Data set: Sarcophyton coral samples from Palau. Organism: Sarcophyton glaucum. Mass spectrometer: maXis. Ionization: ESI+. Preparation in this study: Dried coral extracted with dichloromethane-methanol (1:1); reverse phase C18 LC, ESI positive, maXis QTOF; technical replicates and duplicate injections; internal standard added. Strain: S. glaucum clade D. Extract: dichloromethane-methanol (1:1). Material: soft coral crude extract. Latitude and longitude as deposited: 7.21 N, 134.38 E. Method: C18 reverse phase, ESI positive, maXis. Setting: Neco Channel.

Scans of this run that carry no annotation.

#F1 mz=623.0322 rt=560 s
269.9205  393 | 289.9301  453 | 331.9416  855 | 351.9519  560 | 393.9629  1512 | 413.9700  968
415.9678  909 | 455.9837  1259 | 457.9781  444 | 475.9895  1474 | 477.9843  2947 | 478.9882  354
540.0035  7835 | 541.0058  657 | 558.0151  2257 | 623.0312  10000

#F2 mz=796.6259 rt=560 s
104.0748  520 | 184.0508  10000 | 185.0535  629 | 796.6263  821

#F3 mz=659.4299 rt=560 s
133.0734  400 | 276.2556  648 | 334.2979  417 | 341.1978  2277 | 342.2030  623 | 343.2151  548
355.1766  1582 | 356.1808  781 | 357.1913  379 | 373.1876  441 | 403.2003  433 | 500.4779  757
501.4801  409 | 514.4999  767 | 518.4914  1110 | 532.5067  1076 | 533.5054  443 | 538.5138  357
597.4528  405 | 631.4372  671 | 632.4364  499 | 641.4385  545 | 642.4387  453 | 656.4644  872
656.5489  2605 | 657.4638  2173 | 657.5500  1576 | 659.4294  10000

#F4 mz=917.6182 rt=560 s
104.0745  1743 | 184.0515  1871 | 259.1552  1371 | 305.9673  1348 | 415.1672  4707 | 416.1680  1127
471.2319  2522 | 472.2383  1267 | 510.3873  1144 | 518.3466  3838 | 519.3486  2123 | 527.2985  4226
528.2958  1599 | 563.2273  1171 | 579.2595  1451 | 607.2568  1100 | 619.2911  1248 | 625.2221  10000
626.2263  3250 | 639.2781  1884 | 643.2316  4258 | 644.2326  2051 | 774.5522  3694 | 775.5557  1956
885.5511  1763 | 903.5219  1443 | 914.6169  3418 | 915.6207  3599

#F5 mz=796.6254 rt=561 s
184.0510  10000 | 185.0538  650 | 796.6259  629

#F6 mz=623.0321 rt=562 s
289.9290  481 | 311.9384  350 | 331.9439  861 | 333.9410  380 | 351.9497  688 | 353.9478  390
393.9624  1710 | 413.9702  1168 | 415.9661  1143 | 455.9827  1475 | 457.9763  417 | 475.9896  1718
477.9839  3592 | 540.0040  7897 | 541.0061  925 | 558.0152  2891 | 623.0319  10000

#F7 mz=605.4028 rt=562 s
121.0704  160 | 133.0358  218 | 135.0903  253 | 145.0770  214 | 147.0895  184 | 149.0719  166
159.0891  236 | 161.0332  327 | 173.1066  224 | 179.0475  515 | 197.0625  243 | 207.0448  1058
208.0513  182 | 225.0572  3474 | 226.0607  489 | 299.1392  172 | 321.1194  248 | 433.2504  1296
434.2539  388 | 490.3125  552 | 493.2744  1064 | 494.2768  320 | 545.3816  2401 | 546.3809  821
547.3976  174 | 602.4396  1753 | 603.4458  1255 | 605.4017  10000

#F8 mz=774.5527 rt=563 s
184.0510  5869 | 185.0545  371 | 500.4798  309 | 771.5042  357 | 771.5606  324 | 772.6229  374
774.5538  10000

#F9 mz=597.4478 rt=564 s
341.1988  1566 | 343.2119  356 | 595.4521  7510 | 597.4496  10000

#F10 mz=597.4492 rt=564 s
341.1974  1586 | 343.2152  904 | 595.4513  10000 | 597.4493  8057

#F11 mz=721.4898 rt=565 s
95.0513  105 | 104.0740  238 | 111.0850  79 | 123.0882  128 | 132.0731  84 | 145.0774  102
159.0904  100 | 175.1300  116 | 184.0497  1390 | 185.0554  182 | 231.1152  83 | 285.2274  240
286.2328  157 | 313.2556  124 | 341.1956  88 | 355.1798  114 | 423.3062  84 | 469.2738  1555
470.2731  278 | 471.2861  117 | 493.2739  629 | 494.2768  291 | 577.5468  294 | 578.5576  135
718.5167  286 | 719.5200  356 | 719.5777  163 | 721.4882  10000

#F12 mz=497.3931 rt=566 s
117.0391  59 | 309.0914  100 | 343.2569  90 | 497.3924  10000

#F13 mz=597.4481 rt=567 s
105.0401  170 | 149.0697  402 | 151.0838  224 | 159.0894  264 | 173.1111  233 | 177.0666  187
309.2010  172 | 313.1878  246 | 314.1951  172 | 323.1866  215 | 327.2159  186 | 339.1821  950
340.1857  195 | 341.1979  1819 | 342.2023  690 | 343.1744  305 | 343.2116  671 | 344.2141  181
381.2303  236 | 467.3055  290 | 506.3099  250 | 579.4293  281 | 594.4200  992 | 595.4371  4163
597.4473  10000

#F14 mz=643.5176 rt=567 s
95.0518  456 | 256.2483  422 | 262.2371  6890 | 263.2402  1573 | 264.2527  1108 | 280.2488  3010
281.2516  469 | 334.2986  467 | 500.4786  10000 | 501.4832  3931 | 502.4922  1725 | 518.4899  9697
519.4924  3982 | 520.5017  2047 | 521.5081  419 | 625.5059  452 | 640.4436  999 | 640.9446  559
641.4476  861

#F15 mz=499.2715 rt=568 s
109.0330  814 | 181.0280  1930 | 255.1081  325 | 262.2380  714 | 332.2774  302 | 485.3393  403
496.5479  489 | 497.2068  357 | 497.2709  334 | 497.3936  6411 | 499.2726  10000

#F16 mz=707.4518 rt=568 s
161.1068  723 | 184.0528  932 | 309.0781  717 | 327.1859  1427 | 335.1805  1027 | 336.3109  742
341.1968  1357 | 343.2122  958 | 353.1652  995 | 354.1743  1915 | 355.0853  1598 | 359.2856  1021
369.1913  2130 | 372.1860  1085 | 385.1884  10000 | 386.1874  1794 | 387.2051  9849 | 388.2101  2651
389.1840  742 | 401.2296  1154 | 403.2010  4534 | 404.2029  1186 | 496.2690  818 | 689.4369  1135
690.4485  1110 | 704.4845  1477 | 704.5648  2302 | 705.4847  3228

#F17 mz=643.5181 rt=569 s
95.0517  477 | 262.2373  7612 | 263.2397  1548 | 264.2529  1401 | 280.2498  3611 | 281.2519  589
341.1998  405 | 355.1772  405 | 387.2068  460 | 500.4789  9692 | 501.4821  4128 | 502.4914  2051
503.5000  577 | 518.4899  10000 | 519.4939  4021 | 520.5034  2118 | 521.5069  486 | 625.5052  455
640.4470  1152 | 640.9484  874 | 641.4468  1041

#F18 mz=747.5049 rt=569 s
184.0509  4443 | 185.0544  314 | 353.2956  214 | 428.3695  266 | 493.2732  662 | 495.2874  1437
496.2922  324 | 603.5317  223 | 744.5852  309 | 745.5004  218 | 747.5049  10000

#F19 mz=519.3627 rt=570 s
237.1285  555 | 280.2492  417 | 407.2316  1963 | 408.2339  405 | 500.4819  374 | 501.4837  274
517.3834  6187 | 519.3619  10000

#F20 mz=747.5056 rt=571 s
184.0508  10000 | 185.0536  643 | 428.3658  542 | 493.2728  701 | 495.2869  742 | 603.5350  696
744.5920  540 | 745.5181  441 | 745.5792  494 | 747.5054  6245

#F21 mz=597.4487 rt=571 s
107.0555  304 | 313.1984  353 | 319.2152  345 | 323.1864  462 | 325.2048  365 | 339.1825  2913
340.1878  623 | 341.1984  6865 | 342.2011  975 | 343.2136  3796 | 344.2159  1191 | 453.2932  422
594.4199  1219 | 595.4326  6147 | 597.4474  10000

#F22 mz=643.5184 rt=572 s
97.0673  443 | 119.0557  419 | 262.2375  6357 | 263.2406  1401 | 264.2532  1652 | 280.2490  3162
281.2524  614 | 334.2992  528 | 500.4789  10000 | 501.4813  3813 | 502.4924  2489 | 503.5001  472
518.4904  8589 | 519.4937  3596 | 520.5035  2091 | 521.5097  869 | 625.5089  501 | 640.4555  503
641.4480  1207

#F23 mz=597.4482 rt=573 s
121.0701  338 | 133.0730  296 | 161.1073  253 | 173.1064  277 | 177.0673  291 | 272.0960  299
319.2140  425 | 323.1879  393 | 339.1821  848 | 340.1859  449 | 341.1985  6011 | 342.1995  1760
343.2120  1418 | 345.2273  404 | 453.2887  247 | 594.4210  1454 | 594.5490  323 | 595.4302  5215
597.4479  10000

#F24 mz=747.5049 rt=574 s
184.0511  2588 | 185.0536  194 | 313.2615  176 | 353.2965  171 | 428.3665  282 | 491.2574  826
492.2613  222 | 495.2878  131 | 497.3060  1595 | 498.3070  468 | 603.5374  178 | 604.5385  151
744.5878  178 | 745.5864  156 | 747.5051  10000

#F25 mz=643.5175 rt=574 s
95.0514  468 | 262.2374  6729 | 263.2404  1965 | 264.2536  2050 | 280.2485  3467 | 281.2527  760
339.1809  471 | 341.1960  465 | 500.4796  9868 | 501.4815  4141 | 502.4941  3232 | 503.4962  789
518.4903  10000 | 519.4929  3804 | 520.5026  3457 | 521.5112  653 | 625.5051  496 | 641.4449  1186

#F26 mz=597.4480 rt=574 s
105.0365  381 | 133.0721  426 | 135.0528  583 | 147.0889  355 | 149.0684  365 | 161.1090  549
325.1998  436 | 327.2151  416 | 339.1815  3652 | 340.1869  670 | 341.1977  5903 | 342.1990  1342
343.2117  1603 | 344.2108  533 | 439.2746  745 | 581.4507  333 | 594.4267  1379 | 594.5553  390
595.4334  8184 | 597.4474  10000

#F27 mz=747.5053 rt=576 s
184.0511  4421 | 185.0560  287 | 313.2621  188 | 353.2937  229 | 428.3665  487 | 491.2562  884
492.2592  361 | 497.3053  1775 | 498.3100  480 | 603.5349  323 | 744.5016  212 | 744.5869  323
745.5106  195 | 745.6039  184 | 747.5051  10000

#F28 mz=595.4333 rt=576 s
339.1823  6377 | 340.1866  1132 | 341.1966  980 | 343.2135  390 | 489.3460  370 | 561.3799  299
593.4171  2571 | 595.4323  10000

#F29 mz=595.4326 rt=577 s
107.0536  297 | 337.1652  505 | 339.1823  7056 | 340.1844  1995 | 341.1968  818 | 342.1978  384
343.2104  369 | 489.3517  438 | 593.4172  4956 | 595.4327  10000

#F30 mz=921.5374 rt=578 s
207.9765  437 | 305.9677  626 | 583.2208  482 | 593.1930  833 | 625.2208  10000 | 626.2261  4001
627.2209  3459 | 628.2201  1099 | 642.2276  894 | 643.2304  4167 | 644.2368  2200 | 645.2280  2096
646.2287  703 | 903.5245  1415 | 904.5314  508 | 905.5333  659 | 919.5563  420 | 921.5336  1151

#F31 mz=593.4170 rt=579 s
81.0358  97 | 105.0385  184 | 119.0551  108 | 133.0712  143 | 135.0518  105 | 145.0758  222
149.0708  131 | 159.0940  280 | 161.0705  152 | 173.1089  110 | 177.0692  224 | 187.0905  132
205.1028  113 | 211.1271  102 | 233.1331  98 | 237.1423  132 | 305.1950  188 | 310.3009  202
325.2022  103 | 337.1653  1017 | 338.1703  155 | 339.1812  2391 | 340.1840  436 | 341.1985  320
355.1806  306 | 590.4582  252 | 591.4409  669 | 593.4163  10000

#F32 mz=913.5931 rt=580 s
104.0753  513 | 184.0513  303 | 259.1527  231 | 305.9699  645 | 341.1978  375 | 357.1905  235
489.2474  221 | 510.3910  242 | 517.2783  745 | 518.2803  364 | 593.4169  608 | 595.4330  476
596.4305  301 | 597.4454  371 | 659.3603  804 | 660.3691  307 | 683.5239  1562 | 684.5274  1647
685.5292  366 | 747.5057  303 | 909.6254  272 | 909.8038  221 | 910.5443  324 | 910.7250  2123
911.5701  445 | 911.6431  508 | 911.7233  1636 | 913.5922  10000

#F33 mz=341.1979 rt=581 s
81.0297  337 | 93.0364  387 | 109.0324  436 | 119.0556  877 | 121.0692  605 | 123.0168  357
142.0537  347 | 145.0744  327 | 149.0703  1254 | 150.1092  396 | 157.0759  362 | 159.0915  357
177.1436  461 | 183.0891  461 | 209.1109  401 | 227.1255  426 | 339.1831  1095 | 341.1978  10000

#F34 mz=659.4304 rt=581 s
93.0359  539 | 95.0505  601 | 107.0547  422 | 109.0330  546 | 121.0359  424 | 133.0724  499
149.0711  528 | 157.0762  623 | 163.0883  443 | 171.0915  492 | 177.0684  495 | 276.2555  721
333.1959  843 | 334.2983  523 | 337.1679  1429 | 341.1960  2979 | 342.2008  583 | 355.1773  10000
356.1820  2280 | 401.2238  563 | 403.2404  535 | 514.4941  947 | 532.5057  1415 | 593.4187  1299
656.4723  608 | 656.5010  643 | 657.4704  3022 | 659.4391  3364

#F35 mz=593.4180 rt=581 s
107.0516  51 | 109.0329  61 | 121.0703  70 | 129.0417  65 | 133.0749  78 | 145.0750  64
159.0946  81 | 171.0948  59 | 175.0894  79 | 197.1092  56 | 310.2975  87 | 314.2675  80
323.1842  51 | 337.1667  234 | 339.1817  431 | 340.1845  85 | 341.1981  256 | 355.1776  78
579.4351  56 | 590.4377  85 | 590.4818  76 | 591.4028  316 | 593.4172  10000

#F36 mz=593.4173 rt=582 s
105.0378  120 | 107.0533  94 | 133.0755  77 | 135.0527  158 | 145.0736  159 | 147.0902  83
149.0693  117 | 151.0847  95 | 159.0526  95 | 161.0700  96 | 161.1034  102 | 163.0862  79
175.1236  95 | 199.1312  92 | 239.1598  79 | 259.1904  131 | 313.2625  90 | 314.2637  215
325.2047  186 | 334.2327  223 | 337.1660  193 | 339.1813  640 | 341.1991  508 | 532.3953  83
579.4288  88 | 590.4457  195 | 591.4043  736 | 593.4172  10000

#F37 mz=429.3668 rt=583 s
149.0716  921 | 163.0868  1487 | 165.0664  10000 | 166.0692  705 | 175.0884  972 | 177.0669  1621
191.0839  1243 | 201.1060  413 | 205.1018  1490 | 219.1191  990 | 233.1339  417 | 367.1770  835
427.2023  607 | 427.2955  417 | 429.3666  976

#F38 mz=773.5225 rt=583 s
184.0509  4148 | 185.0544  196 | 223.0463  266 | 239.2215  192 | 281.0366  184 | 284.9943  378
299.0494  697 | 313.2589  276 | 341.0087  180 | 355.0584  1278 | 356.0580  488 | 359.0212  488
371.0911  544 | 415.0286  183 | 429.0818  276 | 445.1142  171 | 497.3046  1388 | 498.3097  437
517.2751  531 | 771.5045  204 | 771.5366  185 | 771.5870  327 | 773.5200  10000

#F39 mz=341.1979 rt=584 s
95.0135  399 | 109.0332  1135 | 121.0726  508 | 135.0540  530 | 149.0706  923 | 157.0761  382
159.0899  553 | 160.9433  479 | 161.0729  662 | 173.0736  473 | 187.1260  428 | 189.1060  433
200.0978  405 | 251.1039  638 | 267.2011  462 | 339.1823  758 | 341.1979  10000

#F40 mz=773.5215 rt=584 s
184.0508  10000 | 185.0539  686 | 299.0466  526 | 355.0595  986 | 429.0851  472 | 496.2049  547
497.3039  728 | 672.4531  452 | 770.5838  442 | 771.5583  988 | 771.6214  1016 | 773.5222  5972

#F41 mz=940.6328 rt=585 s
104.0741  834 | 132.0722  323 | 314.0876  1168 | 518.4901  562 | 544.3605  6519 | 545.3658  2428
546.3689  625 | 562.3723  2244 | 563.3753  943 | 665.2155  393 | 940.6349  10000

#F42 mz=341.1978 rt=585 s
71.0459  319 | 91.0212  564 | 105.0406  463 | 107.0533  295 | 109.0342  350 | 119.0559  392
121.0692  785 | 133.0742  260 | 149.1049  268 | 163.0890  272 | 169.0779  264 | 175.0875  260
177.1455  404 | 187.1293  544 | 211.1268  451 | 223.1289  280 | 280.2528  295 | 285.2022  272
339.1245  369 | 339.1791  653 | 339.3326  276 | 341.1975  10000

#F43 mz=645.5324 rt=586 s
95.0521  568 | 121.0721  429 | 133.0708  463 | 135.0887  445 | 245.2100  519 | 256.2470  810
262.2370  6060 | 263.2400  940 | 264.2531  7817 | 265.2566  1342 | 280.2488  5127 | 281.2534  1009
339.1861  441 | 349.2639  1792 | 387.2404  563 | 500.4801  7295 | 501.4850  2874 | 502.4948  9810
503.4977  3694 | 504.5025  786 | 518.4892  8887 | 519.4947  2983 | 520.5057  10000 | 521.5103  4221
522.5186  576 | 583.4639  701 | 642.4792  558 | 643.4925  4067

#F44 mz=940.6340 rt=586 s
104.0741  900 | 132.0724  349 | 314.0881  1148 | 518.4886  305 | 544.3622  6616 | 545.3654  2310
546.3700  731 | 562.3712  2128 | 563.3791  886 | 665.2101  383 | 940.6328  10000

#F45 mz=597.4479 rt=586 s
323.1870  463 | 325.2018  2386 | 326.2044  450 | 339.1805  2084 | 341.1974  1942 | 342.2028  579
343.1826  709 | 343.2104  1494 | 497.3896  478 | 498.3996  448 | 551.4017  825 | 565.4215  481
579.4353  954 | 580.4424  583 | 594.4210  1211 | 595.4321  10000 | 597.4476  5977

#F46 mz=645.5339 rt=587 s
95.0535  438 | 107.0536  524 | 135.0910  433 | 256.2483  575 | 262.2374  3896 | 263.2405  1113
264.2540  6450 | 265.2573  1370 | 280.2492  4407 | 281.2511  1138 | 325.2031  400 | 327.2192  420
349.2624  1129 | 387.2359  429 | 500.4788  6265 | 501.4825  2988 | 502.4944  10000 | 503.4957  3242
518.4890  7402 | 519.4925  2795 | 520.5054  8423 | 521.5112  3547 | 522.5090  591 | 583.4636  584
642.4417  688 | 642.4772  908 | 643.4886  3115

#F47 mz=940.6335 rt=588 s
104.0757  746 | 132.0755  456 | 314.0867  1025 | 355.1801  280 | 500.4828  253 | 518.4924  420
520.5103  260 | 544.3605  6201 | 545.3628  3459 | 546.3636  516 | 557.1959  302 | 562.3732  2257
563.3781  1025 | 629.2311  571 | 630.2209  326 | 631.2252  362 | 665.2196  314 | 773.5244  275
938.6283  292 | 940.6337  10000

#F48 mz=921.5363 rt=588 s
305.9680  516 | 565.1971  612 | 583.2115  608 | 593.1951  662 | 625.2205  10000 | 626.2263  3818
627.2197  3833 | 628.2216  1191 | 642.2223  494 | 643.2317  5137 | 644.2339  2031 | 645.2322  2170
646.2343  402 | 903.5181  1233 | 904.5333  639 | 905.5248  729 | 918.5486  455 | 921.5408  1154

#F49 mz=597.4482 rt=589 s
95.0524  450 | 121.0698  421 | 283.1498  435 | 311.1886  582 | 313.2623  706 | 323.1852  813
325.2034  3030 | 326.2043  943 | 339.1834  1236 | 340.1881  446 | 341.1982  4360 | 342.1996  1203
343.1784  1164 | 343.2154  1985 | 344.2176  617 | 345.1895  477 | 429.3300  462 | 497.3629  411
551.4344  790 | 552.4453  710 | 556.4696  497 | 567.4285  561 | 579.4370  1599 | 580.4420  1212
594.4238  1459 | 594.5434  450 | 595.4313  10000 | 597.4482  9258

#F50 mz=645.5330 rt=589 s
97.0683  668 | 121.0725  886 | 126.0029  643 | 256.2441  735 | 262.2374  3748 | 263.2412  724
264.2533  7026 | 265.2559  1577 | 280.2479  4771 | 281.2536  1025 | 327.2190  646 | 339.1827  1251
343.2126  2404 | 344.2168  759 | 500.4799  5664 | 501.4818  2510 | 502.4938  9053 | 503.4973  3501
504.5059  752 | 518.4913  5293 | 519.4922  1771 | 520.5055  10000 | 521.5092  3167 | 583.4656  853
610.4164  1092 | 642.4488  1085 | 642.4746  1097 | 643.4852  4060

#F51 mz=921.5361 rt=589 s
305.9662  443 | 565.2002  484 | 583.2116  476 | 593.2011  458 | 594.1992  448 | 625.2207  10000
626.2259  4226 | 627.2170  2834 | 628.2241  1708 | 642.2239  920 | 643.2314  4014 | 644.2357  1737
645.2307  1603 | 646.2305  605 | 903.5196  1243 | 904.5314  528 | 905.5273  539 | 918.5521  597
921.5337  1405
